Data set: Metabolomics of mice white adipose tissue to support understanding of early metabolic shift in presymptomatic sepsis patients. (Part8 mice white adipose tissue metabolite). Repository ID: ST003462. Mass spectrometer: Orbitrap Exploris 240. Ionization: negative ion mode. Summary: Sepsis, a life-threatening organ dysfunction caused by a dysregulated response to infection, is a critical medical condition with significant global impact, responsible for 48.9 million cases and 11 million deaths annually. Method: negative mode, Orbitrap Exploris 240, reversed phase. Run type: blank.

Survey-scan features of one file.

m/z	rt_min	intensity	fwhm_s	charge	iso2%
151.884	7.19	7.0e4	48	-	-
102.934	7.19	5.0e4	13	-	-
226.900	7.19	4.3e4	9	-	-
170.910	7.19	3.9e4	45	-	-
129.056	7.19	2.4e4	37	-	-
214.926	7.20	2.9e4	53	-	-
179.903	7.20	2.6e4	29	-	-
591.762	7.20	2.4e4	5	-	-
416.041	7.21	3.1e4	4	-	-
679.705	7.21	2.5e4	23	-	-
484.834	7.21	2.5e4	4	-	-
367.907	7.22	2.9e4	29	-	-
305.871	7.22	2.8e4	5	-	-
608.735	7.24	3.1e4	71	-	-
483.792	7.24	3.0e4	13	-	-
121.029	7.24	2.6e4	26	-	-
669.749	7.24	2.3e4	21	-	-
152.978	7.25	4.6e4	34	-	-
247.963	7.27	9.8e4	3	-	-
353.970	7.27	8.3e4	2	-	-
312.912	7.27	7.1e4	2	-	-
249.032	7.27	6.4e4	3	-	-
377.951	7.27	6.2e4	3	-	-
297.939	7.27	6.2e4	3	-	-
265.974	7.27	6.0e4	3	-	-
494.879	7.27	5.0e4	3	-	-
326.953	7.27	3.9e4	4	-	-
255.011	7.27	3.5e4	3	-	-
270.020	7.28	8.3e4	2	-	-
299.096	7.28	5.2e4	4	-	-
410.896	7.28	5.0e4	3	-	-
199.098	7.28	2.3e4	23	-	-
337.961	7.29	1.0e5	3	-	-
332.020	7.29	8.7e4	3	-	-
125.097	7.29	8.2e4	3	-	-
311.002	7.29	7.9e4	3	-	-
365.904	7.29	7.9e4	3	-	-
375.932	7.29	7.5e4	3	-	-
209.079	7.29	7.3e4	3	-	-
383.963	7.29	7.0e4	3	-	-
407.943	7.29	6.9e4	3	-	-
321.991	7.29	6.2e4	3	-	-
277.015	7.29	5.8e4	3	-	-
242.038	7.29	4.7e4	3	-	-
327.932	7.29	4.7e4	3	-	-
328.026	7.29	4.5e4	3	-	-
155.071	7.30	6.4e4	3	-	-
362.031	7.32	7.1e4	3	-	-
247.136	7.34	3.8e4	3	-	-
145.087	7.35	5.2e4	3	-	-
171.947	7.35	2.8e4	3	-	-
303.145	7.36	6.9e4	3	-	-
167.108	7.36	3.9e4	10	-	-
205.035	7.36	3.3e4	23	-	-
255.124	7.36	2.3e4	5	-	-
415.954	7.37	5.3e4	7	-	-
300.026	7.37	4.4e4	8	-	-
431.030	7.37	4.2e4	12	-	-
301.023	7.37	3.5e4	8	-	-
375.025	7.37	2.9e4	4	-	-
357.197	7.39	1.1e5	3	-	-
255.062	7.39	1.1e5	3	-	-
371.255	7.39	5.3e4	3	-	-
171.066	7.39	3.0e4	18	-	-
259.119	7.39	2.7e4	3	-	-
231.160	7.39	2.7e4	7	-	-
243.124	7.39	2.3e4	11	-	-
357.966	7.40	8.4e4	3	-	-
383.966	7.40	6.2e4	3	-	-
242.038	7.40	6.2e4	3	-	-
225.008	7.40	6.1e4	4	-	-
102.934	7.40	5.5e4	10	-	-
243.036	7.40	4.3e4	3	-	-
271.119	7.40	3.2e4	4	-	-
152.002	7.40	2.3e4	4	-	-
185.082	7.41	1.1e5	3	-	-
112.991	7.41	2.3e4	8	-	-
273.134	7.42	2.7e4	6	-	-
128.035	7.42	2.5e4	22	-	-
210.077	7.43	6.6e4	3	-	-
243.172	7.45	3.8e4	3	-	-
200.859	7.45	2.7e4	5	-	-
83.931	7.45	2.4e4	9	-	-
313.112	7.46	3.6e4	3	-	-
690.694	7.47	2.5e4	46	-	-
102.934	7.48	6.2e4	3	-	-
403.197	7.48	4.1e4	3	-	-
152.035	7.48	4.0e4	3	-	-
271.166	7.48	3.3e4	3	-	-
229.144	7.49	2.4e4	11	-	-
539.825	7.50	2.6e4	13	-	-
98.907	7.50	2.3e4	8	-	-
168.103	7.51	7.0e4	3	-	-
287.045	7.51	4.5e4	3	-	-
666.841	7.53	2.3e4	5	-	-
185.118	7.55	9.2e4	3	-	-
269.085	7.55	7.6e4	3	-	-
294.065	7.56	6.9e4	3	-	-
188.951	7.56	6.1e4	3	-	-
102.933	7.56	4.9e4	5	-	-
